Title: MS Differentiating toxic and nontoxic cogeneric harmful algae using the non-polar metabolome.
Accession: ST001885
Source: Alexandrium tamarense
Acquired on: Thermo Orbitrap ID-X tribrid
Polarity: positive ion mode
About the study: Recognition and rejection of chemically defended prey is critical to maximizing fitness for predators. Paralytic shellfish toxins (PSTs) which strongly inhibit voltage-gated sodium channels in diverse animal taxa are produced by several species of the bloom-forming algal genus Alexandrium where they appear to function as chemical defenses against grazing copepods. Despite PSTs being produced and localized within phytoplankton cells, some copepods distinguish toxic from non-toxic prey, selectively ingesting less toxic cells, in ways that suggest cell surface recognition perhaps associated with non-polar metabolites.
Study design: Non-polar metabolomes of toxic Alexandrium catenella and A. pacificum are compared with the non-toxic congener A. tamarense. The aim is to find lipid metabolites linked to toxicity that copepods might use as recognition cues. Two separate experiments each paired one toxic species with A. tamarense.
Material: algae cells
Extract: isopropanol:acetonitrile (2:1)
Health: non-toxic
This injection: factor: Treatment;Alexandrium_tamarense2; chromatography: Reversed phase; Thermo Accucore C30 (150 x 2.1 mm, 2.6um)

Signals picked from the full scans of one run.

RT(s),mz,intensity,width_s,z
398,573.485,2.9e6,3,1
398,652.624,2.8e6,4,1
398,749.570,7.9e5,4,1
398,994.771,1.9e6,4,1
398,295.263,1.8e6,4,1
398,971.695,1.5e6,3,1
398,883.643,1.5e6,6,1
398,595.541,1.3e6,3,1
398,928.760,1.2e6,4,1
398,750.559,8.6e5,10,-
398,479.392,7.6e5,10,-
398,263.237,7.3e5,3,-
399,1369.821,1.7e6,4,1
399,1386.848,1.7e6,3,1
399,798.640,1.6e6,5,1
399,690.603,8.6e5,3,1
399,1020.787,7.8e5,3,1
400,992.755,5.0e6,3,1
400,1062.833,2.7e6,4,1
400,876.672,2.5e6,12,1
400,1582.138,2.0e6,3,1
400,1076.849,1.6e6,4,1
400,906.776,1.2e6,3,1
400,1250.917,1.1e6,3,1
400,822.682,7.5e5,4,1
400,942.739,7.1e5,9,1
400,800.604,2.6e6,4,1
400,618.525,1.5e6,3,1
400,854.687,1.4e6,7,1
400,1099.709,1.4e6,4,1
400,862.713,1.2e6,3,1
400,802.656,1.1e6,6,1
400,730.598,7.8e5,4,-
400,1092.771,7.2e5,3,1
401,830.630,4.8e6,3,1
401,688.588,2.7e6,3,1
401,598.577,5.1e6,3,1
401,1120.769,2.4e6,4,1
401,934.692,2.0e6,2,1
401,910.714,1.5e6,6,1
